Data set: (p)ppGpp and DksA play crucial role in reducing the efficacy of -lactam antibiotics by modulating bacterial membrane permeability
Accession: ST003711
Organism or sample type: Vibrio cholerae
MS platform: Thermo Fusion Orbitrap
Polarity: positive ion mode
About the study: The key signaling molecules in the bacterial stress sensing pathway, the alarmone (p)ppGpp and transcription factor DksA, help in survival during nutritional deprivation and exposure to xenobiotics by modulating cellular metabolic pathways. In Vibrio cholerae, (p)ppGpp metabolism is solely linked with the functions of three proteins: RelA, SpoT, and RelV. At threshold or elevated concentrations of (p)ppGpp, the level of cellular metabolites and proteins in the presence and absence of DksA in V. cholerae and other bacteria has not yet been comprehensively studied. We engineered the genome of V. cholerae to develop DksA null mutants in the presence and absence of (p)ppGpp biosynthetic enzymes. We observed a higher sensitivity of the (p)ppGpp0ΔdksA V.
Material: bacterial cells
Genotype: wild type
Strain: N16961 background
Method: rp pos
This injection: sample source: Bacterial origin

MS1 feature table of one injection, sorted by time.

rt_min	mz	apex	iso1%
10.40	489.3399	4.1e4	-
10.40	577.3922	4.0e4	-
10.40	533.3660	3.9e4	-
10.40	303.1957	3.1e4	-
10.40	660.4892	3.0e4	-
10.40	396.3321	2.6e4	-
10.40	307.2267	1.6e4	-
10.40	233.1900	1.6e4	-
10.40	421.3291	1.3e4	-
10.40	722.1666	1.2e4	107
10.43	663.4541	4.5e4	-
10.43	395.2405	4.3e4	-
10.43	325.2738	4.2e4	-
10.43	393.2973	3.7e4	-
10.43	671.5332	3.5e4	-
10.43	621.4188	3.5e4	-
10.43	429.7918	3.4e4	-
10.43	223.0966	3.3e4	-
10.43	407.7786	3.0e4	-
10.43	704.5154	2.6e4	-
10.43	625.3348	2.4e4	-
10.43	523.6562	2.4e4	-
10.43	611.5356	2.3e4	-
10.43	390.2848	2.2e4	-
10.43	385.7655	1.9e4	-
10.43	748.5414	1.9e4	-
10.43	695.5310	1.9e4	-
10.43	652.4550	1.7e4	-
10.43	118.0863	1.2e4	-
10.43	615.4959	1.2e4	-
10.46	277.2166	3.8e4	-
10.46	229.1410	1.2e4	-
10.46	737.4962	1.1e4	-
10.46	399.3471	9.7e3	-
10.49	305.2114	1.7e4	-
10.52	429.4051	3.5e4	-
10.52	471.4158	2.8e4	-
10.52	457.4365	2.3e4	-
10.52	339.1932	1.7e4	-
10.52	353.2662	1.4e4	-
10.52	117.9893	1.4e4	-
10.52	175.1329	1.1e4	-
10.55	414.4306	2.8e4	-
10.55	399.2052	2.4e4	-
10.55	429.1616	2.3e4	-
10.58	553.3898	4.4e4	40
10.58	319.2241	4.4e4	-
10.58	365.2648	3.6e4	-
10.58	685.4358	3.0e4	-
10.58	447.2507	2.8e4	-
10.58	257.1900	2.7e4	-
10.58	669.3233	2.7e4	-
10.58	415.1058	2.2e4	-
10.58	514.1092	2.1e4	70
10.58	421.2000	1.9e4	-
10.58	431.2313	1.8e4	-
10.58	491.8430	1.7e4	-
10.58	732.5177	1.5e4	-
10.58	576.4110	1.5e4	-
10.58	177.1638	1.1e4	-
10.61	369.2314	3.8e4	-
10.61	288.2251	2.2e4	-
10.61	301.2164	2.1e4	-
10.61	383.1565	1.8e4	-
10.61	267.0327	1.5e4	-
10.64	505.8585	3.1e4	-
10.64	589.3577	2.9e4	-
10.64	245.1902	2.7e4	-
10.67	336.3109	4.0e4	-
10.67	341.2664	1.6e4	-
10.67	516.4260	1.5e4	-
10.67	523.3606	1.3e4	-
10.67	355.2844	1.1e4	-
10.70	228.1958	4.3e4	-
10.70	471.8275	2.1e4	-
10.70	223.0966	9.2e3	-
10.73	699.4756	4.0e4	97
10.73	715.9522	3.2e4	-
10.73	401.3415	2.9e4	-
10.73	363.3105	2.7e4	-
10.73	738.4947	1.5e4	-
10.73	371.2109	1.0e4	-
10.76	460.2940	3.6e4	-
10.76	788.4155	2.8e4	37
10.76	756.4663	1.9e4	67
10.76	726.4481	1.9e4	-
10.76	688.7146	1.3e4	-
10.76	762.4152	1.2e4	-
10.78	356.7321	2.5e4	68
10.78	702.4424	2.4e4	-
10.78	772.4436	2.0e4	-
10.78	686.9705	1.6e4	91
10.78	269.1902	1.4e4	-
10.78	109.0761	1.3e4	-
10.78	367.3359	1.1e4	-
10.78	136.9542	9.8e3	-
10.81	265.2526	2.4e4	-
10.81	318.2639	2.0e4	-
10.81	245.0507	1.8e4	-
10.81	388.3551	1.5e4	-
10.81	778.3874	1.4e4	-
10.84	379.3544	3.8e4	-
10.84	608.4288	3.7e4	-
10.84	316.2847	2.9e4	-
10.84	514.6513	2.4e4	48
10.84	267.2683	1.4e4	-
10.84	551.5033	1.2e4	-
10.87	358.7011	4.3e4	52
10.87	328.2846	3.5e4	-
10.87	638.5720	3.4e4	52
10.87	375.2507	3.0e4	-
10.87	416.7734	2.3e4	-
10.87	461.3003	2.1e4	-
10.87	318.3003	1.7e4	-
10.90	429.1984	4.2e4	-
10.90	438.7866	3.7e4	-
10.90	445.1706	3.3e4	-
10.90	706.4393	3.0e4	-
10.90	519.1154	2.2e4	-
10.90	337.2350	2.0e4	-
10.90	610.1840	1.9e4	-
10.90	445.2471	1.7e4	-
10.90	447.1711	1.6e4	-
10.90	383.3156	1.5e4	-
10.90	399.2720	1.3e4	-
10.90	518.7809	1.3e4	-
10.90	431.2315	1.3e4	-
10.90	129.0911	1.2e4	-
10.90	174.1278	1.2e4	-
10.93	327.2520	2.3e4	-
10.93	721.8326	2.0e4	106
10.93	443.1773	1.7e4	-
10.93	637.5513	1.6e4	-
10.93	413.2207	1.4e4	-
10.93	773.4048	1.2e4	-
10.96	397.1721	3.0e4	-
10.96	321.2059	2.2e4	-
10.96	435.2156	1.8e4	-
10.96	429.1214	1.6e4	-
10.96	373.2967	1.2e4	-
10.96	610.5403	1.1e4	-
10.96	980.3296	1.0e4	-
10.99	168.9777	4.2e4	-
10.99	231.1744	3.7e4	-
10.99	300.2898	3.6e4	-
10.99	757.4318	2.8e4	41
10.99	763.4498	2.8e4	-
10.99	332.2924	2.3e4	-
10.99	331.2267	1.5e4	-
10.99	383.3520	1.4e4	-
10.99	355.3208	1.3e4	-
11.02	539.4155	4.6e4	-
11.02	732.5466	3.1e4	-
11.02	734.8563	2.1e4	-
11.02	250.2013	1.2e4	-
11.02	933.1231	1.1e4	-
11.02	354.1923	1.1e4	-
11.02	523.3606	1.1e4	-
11.05	590.3656	3.7e4	82
11.05	242.2479	2.4e4	-
11.05	271.2058	2.2e4	-
11.05	949.3226	1.4e4	-
11.05	934.6468	1.3e4	113
11.05	343.2955	9.7e3	-
11.08	641.5466	3.7e4	-
11.08	410.0504	3.0e4	98
11.08	936.2996	2.0e4	-
11.08	738.1600	1.8e4	-
11.08	944.1307	1.6e4	-
11.08	688.6022	1.4e4	-
11.08	269.1901	1.3e4	-
11.08	921.9568	1.3e4	-
11.08	263.2369	1.1e4	-
11.08	403.1276	1.1e4	-
11.11	352.3211	4.1e4	-
11.11	321.3153	3.9e4	-
11.11	429.3727	2.6e4	-
11.11	382.4407	2.3e4	-
11.11	750.2006	1.9e4	-
11.11	751.1834	1.8e4	-
11.11	668.6554	1.6e4	-
11.11	356.7324	1.5e4	-
11.11	756.4662	1.3e4	-
11.14	710.4959	3.8e4	29
11.14	707.9667	2.1e4	-
11.14	772.4436	1.6e4	-
11.14	621.5447	1.2e4	-
11.14	467.1021	1.1e4	-
11.14	154.9557	1.0e4	-
11.17	693.4711	3.9e4	42
11.17	736.8421	2.5e4	-
11.17	351.2504	2.1e4	-
11.17	734.5343	2.0e4	-
11.17	615.4965	1.5e4	-
11.17	369.3517	1.4e4	-
11.17	471.8275	1.3e4	-
11.17	966.3949	1.1e4	-
11.20	339.2894	4.6e4	-
11.20	749.5319	1.7e4	-
11.20	764.5411	1.6e4	-
11.20	452.5190	1.1e4	-
11.23	529.2513	3.6e4	-
11.23	700.4523	1.5e4	-
11.23	233.1900	1.3e4	-
11.23	307.1904	1.1e4	-
11.26	596.5977	3.1e4	45
11.26	746.4967	2.9e4	-
11.26	278.2480	2.7e4	-
11.26	737.1768	2.3e4	-
11.26	339.2507	2.1e4	-
11.26	285.2214	1.8e4	-
11.26	551.5037	1.5e4	-
11.26	610.5405	1.0e4	-
11.26	100.0758	1.0e4	-
11.29	751.5178	3.6e4	-
11.29	706.5021	2.7e4	-
11.29	716.5604	2.4e4	-
11.29	443.2139	2.4e4	-
11.29	735.1903	2.2e4	-
11.29	358.2411	2.2e4	-
11.29	965.6523	1.5e4	-
11.29	766.5290	1.4e4	-
11.29	385.3313	1.3e4	-
11.29	765.8592	1.3e4	-
11.29	523.7870	1.2e4	-
11.29	407.3134	1.0e4	-
11.32	355.2818	4.3e4	-
11.32	553.4312	4.0e4	-
11.32	496.3843	4.0e4	-
11.32	702.5362	3.3e4	44
11.32	350.3266	3.1e4	-
11.32	501.3399	2.6e4	-
11.32	454.4257	2.2e4	-
11.32	659.5136	2.0e4	-
11.32	641.4842	1.8e4	-
11.32	963.9978	8.8e3	-
11.35	667.5620	4.3e4	-
11.35	413.2875	3.9e4	-
11.35	408.3320	3.7e4	-
11.35	452.3584	3.5e4	-
11.35	457.3138	2.5e4	-
11.35	351.7183	2.0e4	-
11.35	333.3001	1.7e4	-
11.35	694.4572	1.7e4	-
11.35	720.5154	1.7e4	78
11.35	348.2745	1.6e4	-
11.35	936.6337	1.5e4	-
11.35	682.5733	1.4e4	-
11.38	299.2007	3.1e4	-
11.38	411.1878	2.6e4	-
11.38	681.4492	1.8e4	70
11.38	367.3357	1.0e4	-
11.41	410.4720	4.2e4	-
11.41	330.3067	3.8e4	-
11.41	434.3242	3.3e4	-
11.41	356.3160	3.3e4	-
11.41	351.2506	2.4e4	-
11.41	751.8523	1.8e4	-
11.41	385.7358	1.8e4	-
11.41	366.3367	1.7e4	-
11.41	429.3686	1.6e4	-
11.41	120.9805	1.4e4	-
11.41	522.5973	1.2e4	-
11.41	603.5349	9.9e3	-
11.43	367.3207	4.5e4	-
11.43	475.2820	4.0e4	-
11.43	549.2500	3.3e4	-
11.43	749.8663	2.6e4	-
11.43	555.2673	2.2e4	-
11.43	676.4545	1.1e4	-
11.43	663.5702	1.1e4	-
11.46	662.9864	3.0e4	-
11.46	559.8913	1.9e4	-
11.46	754.4992	1.9e4	-
11.46	449.3604	1.6e4	-
11.46	707.4431	1.3e4	-
11.46	284.2665	1.3e4	-
11.49	480.5503	3.2e4	35
11.49	513.6432	1.3e4	-
11.49	469.3288	1.2e4	-
11.49	185.0809	1.0e4	-
11.52	493.8517	2.7e4	-
11.52	353.2299	2.5e4	-
11.52	332.2528	2.1e4	-
11.52	669.5155	1.7e4	-
11.52	491.3739	1.6e4	-
11.52	699.4751	1.4e4	-
11.52	763.4503	1.4e4	-
11.52	684.2031	1.1e4	-
11.55	705.4893	2.4e4	-
11.55	735.5243	1.9e4	-
11.55	143.9590	1.2e4	-
11.55	311.2561	1.0e4	-
11.55	523.4720	9.1e3	-
11.58	482.3242	3.0e4	-
11.58	284.6930	2.7e4	-
11.58	368.4251	2.5e4	-
11.58	730.5020	1.4e4	-
11.58	233.0768	1.3e4	-
11.58	709.5036	1.0e4	-
11.58	658.5252	1.0e4	-
11.58	591.4966	1.0e4	-
11.61	293.1788	4.0e4	-
11.61	643.5273	3.7e4	-
11.61	688.6021	1.5e4	-
11.61	615.4966	1.3e4	-
11.61	341.3051	1.2e4	-
11.61	407.3325	1.1e4	-
11.64	399.3469	2.3e4	-
11.64	421.3289	2.3e4	-
11.64	693.5578	1.2e4	-
11.64	250.2013	9.2e3	-
11.67	429.2402	2.8e4	-
11.67	645.5177	2.7e4	41
11.67	382.3314	2.5e4	-
11.67	499.2747	2.5e4	-
11.67	477.2928	2.4e4	-
11.67	656.4262	1.9e4	-
11.67	665.5830	1.8e4	-
11.67	436.3411	1.6e4	-
11.67	404.3135	1.3e4	-
11.67	181.0495	1.3e4	-
11.67	372.7282	1.1e4	-
11.67	772.4432	1.1e4	-
11.67	563.4648	9.7e3	-
11.67	161.9696	8.7e3	-
11.70	348.3108	4.5e4	-
11.70	552.3529	3.1e4	-
11.70	336.6993	2.2e4	-
11.70	388.3422	1.7e4	-
11.70	400.4151	1.7e4	-
11.70	229.1410	1.0e4	-
11.70	241.1410	7.9e3	-
11.73	287.2370	3.9e4	-
11.73	364.8537	2.0e4	-
11.73	202.0331	1.6e4	-
11.73	141.0910	1.5e4	-
11.73	185.0807	1.3e4	-
11.73	371.1742	1.1e4	-
11.73	731.4173	9.8e3	-
11.73	422.2943	9.3e3	-
11.76	584.4734	4.0e4	-
11.76	175.9852	2.2e4	-
11.76	442.3010	1.7e4	-
11.76	136.9542	1.6e4	-
11.76	379.2819	1.4e4	-
11.76	358.7125	1.3e4	-
11.76	343.1316	1.1e4	-
11.79	168.9803	4.6e4	-
11.79	496.4209	4.4e4	-
11.79	452.3946	3.9e4	-
11.79	540.4471	3.8e4	-
11.79	413.3238	3.8e4	-
11.79	152.9693	3.6e4	-
11.79	501.3762	3.1e4	-
11.79	369.2976	2.7e4	-
11.79	408.3685	2.6e4	-
11.79	545.4028	2.4e4	-
11.79	628.4997	2.1e4	-
11.79	589.4287	1.9e4	-
11.79	435.3682	1.8e4	-
11.79	154.9647	1.8e4	-
11.79	391.3420	1.7e4	-
11.79	90.9768	1.1e4	-
11.82	151.0452	2.7e4	-
11.82	301.1327	2.2e4	-
11.82	194.9998	2.2e4	-
11.82	415.1826	1.8e4	-
11.82	302.1444	1.6e4	-
11.82	364.3422	1.3e4	-
11.82	142.0350	1.2e4	-
11.82	106.9639	1.1e4	-
11.82	315.1567	1.1e4	-
11.82	198.0438	8.4e3	-
11.85	255.0588	4.5e4	-
11.85	70.9806	4.3e4	-
11.85	134.9587	4.1e4	-
11.85	161.0937	3.7e4	-
11.85	285.1911	3.2e4	-
11.85	136.0044	2.4e4	-
11.85	317.1272	1.6e4	-
11.85	401.1670	1.4e4	-
11.85	175.0358	1.4e4	-
11.85	121.9886	1.2e4	-
11.85	144.9921	1.1e4	-
11.85	247.0853	1.1e4	-
11.85	120.0268	1.1e4	-
11.85	174.9445	1.0e4	-
11.85	138.9834	9.9e3	-
11.85	198.0373	9.8e3	-
11.85	216.1288	8.3e3	-
11.88	120.9788	4.7e4	-
11.88	177.0070	3.7e4	-
11.88	180.9842	2.9e4	-
11.88	105.0398	2.7e4	-
11.88	167.0227	2.6e4	-
11.88	143.9969	2.5e4	-
11.88	153.0071	2.5e4	-
11.88	176.9744	2.5e4	-
11.88	158.0125	2.5e4	-
